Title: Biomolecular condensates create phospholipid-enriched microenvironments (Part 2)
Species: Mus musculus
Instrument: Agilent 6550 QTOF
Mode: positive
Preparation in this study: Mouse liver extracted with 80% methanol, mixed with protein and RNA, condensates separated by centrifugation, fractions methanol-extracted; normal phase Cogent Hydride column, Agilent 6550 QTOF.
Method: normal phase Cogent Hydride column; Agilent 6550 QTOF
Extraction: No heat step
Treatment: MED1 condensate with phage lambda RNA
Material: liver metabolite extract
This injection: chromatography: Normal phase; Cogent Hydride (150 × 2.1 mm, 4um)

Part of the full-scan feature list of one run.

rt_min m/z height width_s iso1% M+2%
0.13 254.2 1.0e3 4 - -
0.13 387.3 9.8e2 5 - -
0.15 371.3 4.1e3 14 - -
0.15 293.2 1.5e3 18 - -
0.16 470.5 9.0e2 6 - -
0.16 415.4 8.7e2 6 - -
0.16 277.2 6.5e2 6 - -
0.18 166.1 9.0e2 14 - -
0.18 580.5 7.5e2 9 - -
0.20 270.2 1.5e3 13 - -
0.20 438.4 1.1e3 12 - -
0.20 317.2 9.0e2 15 - -
0.20 107.1 7.5e2 8 - -
0.21 331.3 9.1e2 13 - -
0.21 466.4 5.7e2 8 - -
0.23 157.1 2.9e3 13 - -
0.23 151.1 1.4e3 7 - -
0.23 457.4 9.0e2 10 - -
0.23 415.3 8.6e2 15 - -
0.25 123.1 2.8e3 10 - -
0.25 273.2 1.5e3 16 - -
0.25 163.1 9.7e2 18 - -
0.25 566.5 8.6e2 15 - -
0.25 359.3 7.7e2 14 - -
0.25 276.2 7.3e2 15 - -
0.25 363.3 7.1e2 7 - -
0.25 361.3 5.6e2 6 - -
0.26 314.3 5.6e3 14 24 -
0.26 368.4 1.1e3 8 - -
0.28 139.1 2.3e3 13 - -
0.28 309.3 2.0e3 11 - -
0.28 257.2 1.6e3 11 - -
0.28 246.2 1.3e3 10 - -
0.28 483.5 1.1e3 20 - -
0.28 262.2 9.2e2 9 - -
0.28 428.4 8.2e2 7 - -
0.28 161.1 8.2e2 6 - -
0.28 500.4 7.9e2 15 - -
0.29 284.3 2.3e3 14 - -
0.29 419.3 1.5e3 11 - -
0.29 221.2 1.2e3 8 - -
0.29 250.2 1.1e3 12 - -
0.29 580.6 1.0e3 21 - -
0.29 172.1 1.0e3 13 - -
0.29 345.3 9.8e2 12 - -
0.29 431.3 9.0e2 17 - -
0.29 305.2 8.8e2 10 - -
0.29 252.2 8.6e2 8 - -
0.29 209.2 8.3e2 10 - -
0.29 211.2 7.9e2 6 - -
0.29 502.4 6.5e2 8 - -
0.33 192.1 9.7e2 24 - -
0.33 338.3 7.5e2 19 - -
0.33 391.3 7.1e2 6 - -
0.33 493.5 6.6e2 5 - -
0.34 371.3 3.4e3 10 - -
0.34 125.1 3.0e3 14 - -
0.34 456.4 1.4e3 9 - -
0.34 382.4 1.1e3 11 - -
0.36 281.2 2.9e3 9 - -
0.36 412.4 2.4e3 10 - -
0.36 225.2 1.7e3 5 - -
0.36 172.1 1.2e3 10 - -
0.36 263.2 1.1e3 17 - -
0.36 540.5 9.5e2 27 - -
0.36 487.4 8.9e2 13 - -
0.36 524.5 8.3e2 6 - -
0.36 277.2 8.3e2 16 - -
0.36 324.3 6.2e2 5 - -
0.38 185.2 7.4e3 15 - -
0.38 371.3 5.2e3 6 - -
0.38 181.1 3.0e3 15 - -
0.38 257.2 2.3e3 8 - -
0.38 260.2 1.8e3 17 - -
0.38 270.2 1.7e3 4 - -
0.38 326.3 1.3e3 9 - -
0.38 423.4 1.3e3 19 - -
0.38 368.3 1.3e3 4 - -
0.38 232.2 1.1e3 12 - -
0.38 288.3 1.1e3 7 - -
0.38 196.1 1.1e3 16 - -
0.38 137.1 9.9e2 6 - -
0.38 332.2 9.9e2 10 - -
0.38 177.1 9.3e2 7 - -
0.38 469.4 9.3e2 15 - -
0.38 349.3 9.3e2 10 - -
0.38 479.5 9.2e2 21 - -
0.38 554.5 8.7e2 14 - -
0.38 472.4 8.2e2 5 - -
0.38 390.3 8.2e2 9 - -
0.38 511.5 6.8e2 8 - -
0.38 259.2 6.7e2 7 - -
0.38 231.2 6.6e2 10 - -
0.39 449.4 9.2e2 15 - -
0.43 141.1 4.9e3 11 - -
0.43 359.3 9.0e2 12 - -
0.43 245.2 8.0e2 8 - -
0.44 111.1 1.9e3 5 - -
0.44 468.5 1.8e3 3 - -
0.44 346.3 9.4e2 6 - -
0.44 172.1 8.9e2 8 - -
0.44 509.5 8.8e2 20 - -
0.44 387.3 8.3e2 8 - -
0.44 289.2 8.0e2 15 - -
0.44 521.5 7.1e2 8 - -
0.46 158.2 4.6e3 13 - -
0.46 285.3 9.6e2 15 - -
0.48 470.4 1.4e3 11 - -
0.48 393.4 9.8e2 6 - -
0.48 360.3 9.4e2 7 - -
0.48 133.1 9.2e2 5 - -
0.48 292.2 7.9e2 14 - -
0.48 525.5 7.6e2 12 - -
0.49 157.1 2.4e3 8 - -
0.49 481.5 9.7e2 19 - -
0.49 276.2 8.9e2 13 - -
0.51 538.5 1.2e3 21 - -
0.51 396.4 9.8e2 5 - -
0.51 524.5 9.8e2 8 - -
0.51 407.4 8.6e2 11 - -
0.51 566.5 8.5e2 8 - -
0.53 185.2 8.1e3 6 - -
0.53 115.1 2.3e3 10 - -
0.53 412.4 2.2e3 6 - -
0.53 440.4 2.0e3 5 - -
0.53 426.4 1.6e3 9 - -
0.53 124.1 1.4e3 6 - -
0.53 307.3 1.2e3 26 - -
0.53 193.2 8.7e2 11 - -
0.53 566.5 7.2e2 8 - -
0.53 445.3 6.9e2 7 - -
0.59 127.1 3.5e4 6 - -
0.59 118.1 3.3e4 41 - -
0.59 675.1 3.0e4 4 45 -
0.59 400.3 2.7e4 10 - -
0.59 239.1 2.2e4 43 - -
0.59 419.3 2.2e4 42 - -
0.59 217.1 1.8e4 9 - -
0.59 316.2 1.8e4 23 - -
0.61 344.0 3.3e4 8 - -
0.61 633.1 3.2e4 5 - -
0.61 414.4 2.9e4 5 - -
0.61 136.1 2.7e4 17 - -
0.61 377.1 2.6e4 8 - -
0.61 465.1 2.4e4 9 - -
0.61 177.1 2.4e4 20 - -
0.61 249.1 2.3e4 40 - -
0.61 399.3 2.3e4 17 - -
0.61 302.0 2.2e4 8 - -
0.61 634.1 2.1e4 17 - -
0.61 428.4 2.1e4 8 - -
0.61 147.1 2.0e4 9 - -
0.61 671.1 1.9e4 7 - -
0.61 159.1 1.8e4 42 - -
0.61 406.0 1.8e4 13 - -
0.61 191.1 1.7e4 18 - -
0.61 217.1 1.6e4 17 - -
0.61 700.0 1.5e4 10 - -
0.61 167.1 1.5e4 17 - -
0.61 444.3 1.5e4 15 - -
0.61 623.2 1.3e4 12 - -
0.61 224.1 1.3e4 41 - -
0.61 441.4 1.2e4 5 - -
0.61 288.1 1.1e4 18 - -
0.61 368.3 1.0e4 10 - -
0.61 325.0 8.8e3 4 - -
0.63 339.3 2.6e4 6 - -
0.63 384.0 2.1e4 16 - -
0.63 265.2 1.8e4 8 - -
0.63 281.2 1.7e4 26 - -
0.63 242.1 1.3e4 24 - -
0.63 205.1 1.2e4 14 - -
0.63 259.1 1.1e4 13 - -
0.63 551.1 1.1e4 14 - -
0.63 114.1 1.0e4 15 - -
0.63 360.0 8.3e3 8 - -
0.64 181.1 3.3e4 6 - -
0.64 342.3 3.0e4 6 - -
0.64 230.2 2.4e4 6 - -
0.64 109.1 2.2e4 7 - -
0.64 647.1 1.8e4 17 - -
0.64 279.2 1.6e4 21 - -
0.64 567.0 1.3e4 12 - -
0.64 983.1 1.3e4 15 - -
0.64 151.1 1.3e4 32 - -
0.64 235.2 8.8e3 11 - -
0.66 251.2 2.3e4 5 - -
0.66 174.1 1.9e4 41 - -
0.66 304.2 1.6e4 8 - -
0.66 323.2 1.3e4 28 - -
0.66 153.1 1.2e4 16 - -
0.66 102.1 1.1e4 19 - -
0.66 345.2 9.2e3 24 - -
0.66 93.1 7.5e3 9 - -
0.68 388.3 2.9e4 9 - -
0.68 332.2 2.7e4 9 - -
0.68 156.1 2.1e4 21 - -
0.68 155.1 1.6e4 14 - -
0.68 413.4 1.6e4 16 - -
0.68 166.1 1.4e4 45 - -
